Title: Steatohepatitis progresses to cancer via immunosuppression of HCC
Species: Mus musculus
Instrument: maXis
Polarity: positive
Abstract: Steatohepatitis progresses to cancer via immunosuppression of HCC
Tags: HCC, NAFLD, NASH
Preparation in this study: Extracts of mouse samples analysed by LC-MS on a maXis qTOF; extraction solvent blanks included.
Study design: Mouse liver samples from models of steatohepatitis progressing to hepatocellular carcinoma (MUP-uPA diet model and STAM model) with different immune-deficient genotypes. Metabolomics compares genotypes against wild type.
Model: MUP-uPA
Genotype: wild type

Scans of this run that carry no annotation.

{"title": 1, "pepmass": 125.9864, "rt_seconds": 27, "data": {"125.987": 11,"120.017": 11,"116.970": 7,"103.974": 5,"84.960": 100}}

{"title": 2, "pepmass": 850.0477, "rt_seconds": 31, "data": {"850.051": 17,"845.728": 4,"809.007": 17,"808.000": 100,"760.374": 6,"754.797": 4,"716.105": 4,"694.777": 4,"675.977": 5,"670.445": 4,"641.860": 5,"608.352": 4,"456.938": 3,"443.969": 4,"435.931": 4,"433.910": 3,"427.940": 4,"359.949": 5,"266.935": 3,"199.111": 6,"185.043": 4,"175.035": 4}}

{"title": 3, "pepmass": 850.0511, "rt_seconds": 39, "data": {"850.052": 26,"809.005": 31,"808.003": 100,"807.913": 7,"680.897": 4,"676.958": 5,"675.980": 16,"671.141": 7,"607.972": 4,"589.105": 4,"563.966": 9,"543.958": 8,"515.975": 6,"487.822": 7,"448.086": 5,"409.981": 6,"320.915": 7,"319.930": 8,"276.976": 7,"254.960": 6,"171.059": 5,"136.007": 4}}

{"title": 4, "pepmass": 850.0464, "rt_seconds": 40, "data": {"850.050": 47,"809.010": 25,"808.003": 100,"790.008": 10,"675.982": 23,"659.549": 8,"655.961": 24,"635.994": 10,"583.971": 10,"566.583": 11,"544.983": 7,"496.954": 11,"469.997": 9,"440.797": 9,"366.895": 9,"363.942": 11,"337.172": 11,"297.134": 10,"287.995": 8,"253.275": 10,"245.945": 9,"135.005": 9}}

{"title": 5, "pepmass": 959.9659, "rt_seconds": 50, "data": {"959.964": 100,"957.987": 10,"922.014": 26,"825.961": 7,"793.213": 8,"788.689": 11,"720.868": 7,"692.455": 8,"672.853": 8,"671.871": 8,"616.790": 10,"560.771": 9,"486.884": 9,"453.955": 7,"452.353": 8,"441.969": 8,"440.058": 10,"421.920": 8,"299.150": 9,"276.016": 7,"256.961": 7,"210.922": 8}}

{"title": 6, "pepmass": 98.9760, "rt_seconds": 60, "data": {"98.977": 100,"97.992": 7}}

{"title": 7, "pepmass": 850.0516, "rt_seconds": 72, "data": {"850.052": 34,"809.069": 6,"808.986": 7,"807.999": 100,"762.489": 4,"729.763": 6,"714.326": 5,"702.080": 6,"675.985": 11,"668.760": 5,"656.023": 4,"655.976": 7,"563.977": 6,"523.946": 4,"462.341": 5,"431.944": 4,"411.859": 4,"299.927": 5,"248.927": 5,"231.904": 4,"183.952": 4,"173.984": 4}}

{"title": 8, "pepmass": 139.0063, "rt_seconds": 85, "data": {"139.007": 67,"134.996": 16,"127.990": 11,"121.003": 17,"116.985": 46,"111.971": 9,"110.030": 7,"98.976": 100,"95.973": 9,"92.941": 5,"89.101": 5}}

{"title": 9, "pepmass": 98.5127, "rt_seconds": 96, "data": {"96.010": 83,"87.005": 100,"86.008": 22,"78.003": 25}}

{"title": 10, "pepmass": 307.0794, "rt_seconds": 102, "data": {"305.097": 8,"295.043": 8,"292.100": 8,"284.181": 11,"283.037": 12,"268.995": 8,"266.959": 11,"263.235": 10,"186.968": 9,"185.127": 10,"179.806": 12,"165.006": 9,"153.066": 22,"152.056": 100,"149.070": 12,"148.094": 8,"136.061": 70,"135.032": 24,"102.053": 9,"97.029": 17,"87.047": 17,"85.082": 9}}

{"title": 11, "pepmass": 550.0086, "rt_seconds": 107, "data": {"547.017": 13,"543.492": 9,"538.505": 12,"536.963": 13,"531.518": 10,"530.126": 9,"529.493": 8,"527.507": 11,"526.990": 100,"526.841": 12,"526.507": 43,"525.982": 14,"519.523": 10,"507.502": 9,"501.078": 8,"471.963": 9,"341.926": 12,"320.980": 9,"171.072": 8,"165.165": 9,"133.970": 12,"131.001": 21}}

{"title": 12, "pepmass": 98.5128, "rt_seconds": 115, "data": {"96.011": 33,"95.010": 13,"90.946": 9,"87.005": 100,"86.007": 22,"77.004": 17}}

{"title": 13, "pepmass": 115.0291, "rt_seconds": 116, "data": {"112.026": 39,"109.947": 33,"100.946": 56,"90.948": 100,"81.991": 18}}

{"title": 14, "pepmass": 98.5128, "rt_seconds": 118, "data": {"96.114": 14,"96.011": 20,"90.946": 10,"87.006": 100,"86.006": 12,"81.962": 10,"78.000": 36}}

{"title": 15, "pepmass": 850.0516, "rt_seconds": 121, "data": {"850.045": 26,"810.009": 10,"809.002": 51,"807.999": 100,"745.854": 11,"701.171": 11,"675.991": 17,"673.867": 8,"636.307": 9,"630.435": 8,"626.086": 10,"621.337": 11,"612.167": 9,"593.210": 9,"543.967": 8,"499.904": 9,"446.223": 8,"299.922": 9,"258.934": 10,"256.971": 9,"247.933": 11,"212.915": 10}}

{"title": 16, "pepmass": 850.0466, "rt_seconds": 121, "data": {"850.045": 28,"810.158": 6,"810.003": 6,"809.011": 9,"808.000": 100,"776.314": 7,"743.371": 6,"718.431": 6,"675.964": 6,"656.949": 6,"617.432": 7,"584.004": 9,"575.248": 9,"574.192": 6,"563.973": 11,"543.963": 6,"513.540": 7,"503.325": 6,"362.684": 6,"227.934": 10,"216.953": 7,"111.079": 9}}

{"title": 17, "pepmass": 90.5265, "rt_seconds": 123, "data": {"88.025": 17,"88.008": 12,"87.006": 100,"83.000": 15,"78.000": 30}}

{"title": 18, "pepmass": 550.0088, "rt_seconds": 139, "data": {"540.508": 12,"538.525": 13,"527.970": 11,"527.536": 10,"527.472": 23,"526.995": 100,"526.509": 54,"515.481": 9,"511.123": 9,"469.819": 9,"468.205": 11,"454.938": 10,"428.970": 11,"392.949": 13,"356.182": 10,"181.158": 9,"166.934": 14,"134.971": 10,"133.969": 17,"115.956": 10,"95.011": 13,"74.935": 9}}

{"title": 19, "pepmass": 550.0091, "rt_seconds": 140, "data": {"540.507": 12,"539.510": 14,"531.499": 25,"528.991": 10,"528.494": 8,"528.225": 7,"527.998": 19,"527.486": 18,"526.994": 100,"526.505": 62,"512.260": 8,"420.046": 8,"352.134": 6,"326.093": 9,"320.918": 7,"316.157": 8,"293.130": 10,"213.122": 6,"202.975": 7,"149.017": 7,"133.971": 9,"115.958": 18}}

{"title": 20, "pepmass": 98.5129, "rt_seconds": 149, "data": {"96.010": 100,"88.024": 24,"87.006": 89,"86.008": 21,"78.000": 52}}

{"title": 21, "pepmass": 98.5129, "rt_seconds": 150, "data": {"96.009": 66,"87.003": 100,"80.051": 13,"78.001": 40}}

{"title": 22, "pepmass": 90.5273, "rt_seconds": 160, "data": {"88.023": 10,"87.005": 100,"79.022": 14,"78.000": 24}}

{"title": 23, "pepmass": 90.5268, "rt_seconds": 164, "data": {"88.026": 34,"87.005": 100,"79.019": 20,"78.000": 29}}

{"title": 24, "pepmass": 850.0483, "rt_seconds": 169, "data": {"850.051": 50,"809.001": 20,"808.001": 100,"753.069": 11,"716.974": 10,"677.020": 10,"672.298": 9,"624.295": 8,"561.256": 10,"548.856": 9,"545.143": 11,"492.917": 11,"482.931": 9,"457.971": 8,"452.959": 10,"434.931": 8,"386.021": 9,"373.973": 8,"268.924": 9,"250.974": 13,"248.909": 8,"245.938": 10}}

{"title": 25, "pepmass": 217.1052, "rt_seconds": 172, "data": {"217.101": 100,"212.980": 13,"210.990": 9,"202.139": 10,"194.141": 5,"190.001": 15,"174.972": 18,"173.983": 35,"173.078": 12,"159.006": 14,"158.014": 10,"150.969": 8,"139.996": 8,"133.963": 10,"133.929": 8,"120.901": 6,"111.984": 12,"79.056": 13}}

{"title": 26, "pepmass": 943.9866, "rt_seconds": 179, "data": {"943.992": 100,"922.012": 11,"866.470": 10,"810.360": 12,"796.950": 12,"765.101": 11,"756.498": 15,"727.814": 10,"679.066": 12,"611.109": 10,"611.073": 10,"578.829": 9,"562.480": 9,"514.036": 11,"503.274": 11,"422.916": 11,"385.022": 10,"257.131": 10,"244.122": 11,"231.097": 12,"217.094": 15,"216.002": 11}}

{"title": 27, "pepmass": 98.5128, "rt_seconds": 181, "data": {"96.022": 17,"87.005": 100,"77.999": 27}}

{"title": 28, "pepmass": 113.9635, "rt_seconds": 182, "data": {"113.965": 100,"112.016": 10,"108.959": 9,"100.944": 14,"90.947": 12,"90.000": 8}}

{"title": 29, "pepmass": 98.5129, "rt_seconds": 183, "data": {"88.022": 18,"87.005": 100,"77.997": 16}}

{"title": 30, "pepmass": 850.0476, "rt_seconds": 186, "data": {"850.037": 39,"831.001": 24,"809.013": 17,"808.008": 100,"802.777": 12,"760.302": 14,"733.186": 12,"675.973": 23,"635.958": 15,"619.823": 15,"596.601": 12,"579.199": 14,"542.009": 11,"499.125": 13,"495.457": 13,"482.188": 12,"440.715": 14,"385.174": 12,"348.130": 13,"319.929": 22,"299.931": 16,"194.952": 11}}

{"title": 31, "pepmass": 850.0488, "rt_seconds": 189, "data": {"850.047": 46,"808.994": 20,"808.004": 100,"745.634": 11,"716.695": 8,"688.819": 8,"675.981": 8,"555.084": 10,"554.470": 11,"543.961": 10,"534.883": 8,"516.547": 8,"436.813": 9,"410.855": 11,"396.897": 9,"341.118": 11,"299.926": 11,"272.162": 8,"243.146": 10,"215.134": 8,"184.066": 8,"140.070": 9}}

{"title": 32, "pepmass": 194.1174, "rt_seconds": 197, "data": {"194.120": 100,"188.019": 5,"179.055": 7,"178.944": 10,"171.987": 9,"171.046": 11,"170.982": 20,"170.941": 9,"169.968": 16,"169.100": 15,"167.037": 16,"162.964": 14,"160.008": 17,"152.947": 20,"148.993": 10,"141.958": 9,"135.042": 27,"134.069": 9,"134.023": 17,"130.997": 11,"102.950": 8}}

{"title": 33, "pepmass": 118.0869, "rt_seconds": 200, "data": {"118.086": 100,"117.070": 4,"116.986": 23,"116.931": 11}}

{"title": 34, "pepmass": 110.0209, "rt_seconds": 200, "data": {"99.127": 9,"99.016": 46,"98.017": 13,"96.999": 12,"96.010": 53,"90.009": 7,"88.024": 12,"87.006": 100}}

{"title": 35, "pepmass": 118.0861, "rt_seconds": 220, "data": {"118.088": 100,"114.036": 10,"98.977": 10}}

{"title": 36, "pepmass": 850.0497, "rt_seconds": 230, "data": {"850.041": 48,"809.004": 20,"807.996": 100,"807.913": 12,"761.135": 7,"744.950": 8,"712.448": 9,"699.079": 9,"694.000": 8,"675.982": 22,"671.561": 8,"655.979": 7,"655.300": 9,"526.241": 7,"521.941": 9,"451.970": 7,"448.673": 11,"389.918": 7,"328.961": 9,"306.005": 7,"278.075": 8,"169.074": 7}}

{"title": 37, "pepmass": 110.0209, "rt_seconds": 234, "data": {"100.058": 24,"99.013": 55,"96.011": 46,"90.947": 38,"88.005": 43,"87.004": 92,"86.009": 27,"78.002": 100}}

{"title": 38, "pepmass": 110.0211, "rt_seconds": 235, "data": {"110.019": 22,"100.033": 14,"99.013": 36,"96.011": 44,"88.005": 21,"87.006": 100,"77.997": 17}}

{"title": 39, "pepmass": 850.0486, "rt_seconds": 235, "data": {"850.049": 16,"821.113": 9,"810.010": 6,"808.998": 19,"808.001": 100,"799.503": 7,"790.862": 8,"737.861": 6,"675.992": 9,"602.833": 7,"570.257": 7,"563.985": 11,"523.981": 11,"512.064": 6,"497.052": 8,"489.587": 7,"451.954": 8,"431.977": 7,"392.113": 6,"367.849": 7,"351.268": 8,"325.927": 6}}

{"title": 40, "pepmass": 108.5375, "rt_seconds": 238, "data": {"104.529": 10,"102.232": 4,"98.513": 100,"97.517": 18,"96.011": 10,"89.507": 8,"87.005": 25,"77.499": 3}}

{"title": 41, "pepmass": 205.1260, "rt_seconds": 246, "data": {"205.126": 100,"202.139": 6,"202.065": 4,"188.116": 11,"187.113": 15,"186.998": 6,"183.022": 19,"181.991": 14,"181.002": 5,"178.004": 5,"177.028": 6,"177.006": 6,"176.022": 4,"172.110": 4,"164.984": 7,"162.990": 6,"159.006": 4,"144.988": 5,"143.993": 5,"139.999": 9,"139.977": 6,"134.029": 4}}

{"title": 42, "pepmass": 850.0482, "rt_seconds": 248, "data": {"850.054": 42,"847.327": 26,"809.041": 12,"809.005": 16,"808.005": 100,"799.307": 16,"798.176": 11,"759.058": 13,"734.633": 14,"675.974": 28,"675.870": 11,"665.060": 11,"598.864": 14,"491.196": 13,"475.901": 12,"431.951": 22,"431.432": 12,"404.750": 13,"298.159": 13,"246.905": 11,"236.955": 12,"147.116": 14}}

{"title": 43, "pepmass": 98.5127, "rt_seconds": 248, "data": {"95.992": 18,"87.005": 100,"78.000": 29}}

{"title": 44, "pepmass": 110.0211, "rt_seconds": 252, "data": {"104.037": 13,"99.014": 23,"97.006": 14,"96.993": 12,"96.031": 17,"96.010": 38,"90.952": 16,"87.007": 100,"86.007": 16,"82.999": 15,"78.002": 24}}

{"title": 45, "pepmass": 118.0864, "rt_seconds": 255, "data": {"118.088": 100,"107.024": 10,"100.070": 6,"98.980": 5}}

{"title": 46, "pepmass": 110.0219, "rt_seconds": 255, "data": {"107.020": 19,"99.945": 26,"99.015": 69,"97.031": 13,"96.952": 17,"96.010": 46,"87.006": 100,"78.053": 7}}

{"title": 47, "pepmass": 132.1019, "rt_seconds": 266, "data": {"132.100": 58,"114.976": 15,"88.017": 13,"87.096": 12,"86.097": 100}}

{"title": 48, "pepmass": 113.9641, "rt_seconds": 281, "data": {"113.964": 100,"112.031": 12,"99.026": 14,"90.948": 14,"88.023": 15}}

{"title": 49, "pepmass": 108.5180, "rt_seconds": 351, "data": {"98.513": 100,"97.514": 11,"88.512": 12,"87.003": 24,"78.227": 5,"77.999": 7}}

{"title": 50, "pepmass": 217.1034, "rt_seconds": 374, "data": {"217.106": 100,"195.110": 10,"194.988": 9,"194.101": 8,"194.052": 8,"193.021": 9,"192.988": 11,"177.010": 8,"176.950": 9,"176.889": 5,"175.985": 8,"174.952": 6,"165.007": 9,"156.964": 6,"152.972": 8,"134.964": 11,"133.967": 8,"133.925": 5,"130.996": 6,"115.962": 7,"97.994": 5,"80.947": 10}}

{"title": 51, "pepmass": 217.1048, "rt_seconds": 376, "data": {"217.103": 100,"214.096": 5,"212.926": 8,"203.897": 12,"194.906": 7,"192.998": 6,"192.919": 8,"184.008": 13,"183.984": 10,"183.000": 10,"175.949": 5,"169.988": 10,"167.031": 11,"133.929": 8,"132.958": 6,"131.004": 14,"125.031": 7}}

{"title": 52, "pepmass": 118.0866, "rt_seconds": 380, "data": {"118.086": 100,"103.956": 7}}

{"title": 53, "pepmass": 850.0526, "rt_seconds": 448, "data": {"813.050": 7,"808.987": 7,"808.002": 100,"695.766": 15,"675.975": 7,"662.211": 7,"657.390": 8,"655.977": 7,"635.952": 7,"589.992": 6,"586.893": 7,"563.963": 11,"521.456": 8,"513.435": 8,"420.463": 7,"379.310": 7,"361.137": 7,"336.093": 8,"320.879": 7,"315.163": 7,"217.051": 7,"199.991": 9}}

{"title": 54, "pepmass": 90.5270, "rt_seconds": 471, "data": {"88.024": 44,"88.007": 51,"87.005": 100,"82.996": 16,"80.072": 6,"80.025": 8,"77.999": 7}}

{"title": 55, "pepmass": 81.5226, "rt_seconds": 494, "data": {"79.020": 100,"76.515": 76}}

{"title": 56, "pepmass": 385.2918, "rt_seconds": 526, "data": {"385.293": 100,"383.340": 8,"370.339": 5,"362.904": 5,"355.192": 5,"350.795": 6,"348.889": 6,"330.821": 5,"310.302": 4,"303.994": 4,"285.870": 4,"284.826": 5,"282.983": 4,"270.854": 5,"249.950": 5,"243.952": 7,"240.122": 8,"226.096": 5,"199.112": 5,"177.089": 4,"124.116": 5,"96.092": 4}}

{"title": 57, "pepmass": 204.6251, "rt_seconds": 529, "data": {"202.973": 11,"202.121": 21,"193.856": 8,"193.117": 100,"184.113": 11,"178.960": 7,"164.090": 6,"163.938": 7,"163.141": 9,"162.965": 15,"162.906": 7,"161.987": 12,"157.984": 9,"149.012": 40,"148.002": 9,"137.129": 11,"135.119": 20,"131.002": 56,"121.104": 12,"119.967": 15,"109.042": 11,"85.063": 10}}

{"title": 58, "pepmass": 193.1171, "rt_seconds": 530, "data": {"189.099": 47,"172.981": 48,"172.871": 39,"167.982": 56,"165.169": 40,"164.987": 94,"159.968": 27,"152.940": 48,"150.937": 29,"147.958": 53,"135.044": 92,"133.978": 48,"132.961": 40,"131.002": 100,"119.049": 35}}

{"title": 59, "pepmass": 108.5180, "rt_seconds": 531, "data": {"98.013": 100,"97.010": 44,"93.018": 19,"87.006": 69}}

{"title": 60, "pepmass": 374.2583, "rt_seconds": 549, "data": {"374.258": 100,"372.265": 2,"339.213": 2,"338.208": 8,"337.273": 5,"337.205": 29,"320.193": 2,"319.193": 10,"263.238": 7,"245.233": 2,"207.173": 2,"207.125": 2,"206.130": 2,"197.121": 3,"167.025": 2,"161.131": 2,"149.013": 9,"131.002": 8,"123.119": 2,"93.071": 2,"82.073": 2,"81.070": 4}}

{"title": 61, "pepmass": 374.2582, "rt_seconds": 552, "data": {"374.262": 100,"369.881": 10,"358.215": 8,"358.093": 8,"355.380": 11,"354.710": 7,"343.804": 8,"337.275": 8,"337.200": 14,"335.156": 11,"292.865": 11,"290.856": 8,"264.245": 22,"263.238": 13,"254.866": 9,"228.995": 9,"210.969": 8,"198.009": 8,"168.181": 9,"163.149": 11,"149.011": 10,"129.050": 11}}

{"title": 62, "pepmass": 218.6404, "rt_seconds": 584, "data": {"217.104": 38,"216.135": 6,"208.993": 3,"207.131": 100,"176.954": 3,"167.025": 19,"151.004": 4,"149.012": 27,"146.957": 4,"141.128": 3,"135.926": 5,"135.114": 5,"134.997": 4,"133.073": 3,"131.001": 46,"111.119": 3,"109.103": 5,"105.046": 3,"95.086": 8,"83.090": 7,"82.074": 3,"79.052": 4}}

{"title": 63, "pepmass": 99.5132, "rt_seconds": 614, "data": {"98.008": 19,"97.012": 100,"88.028": 19,"88.002": 53}}
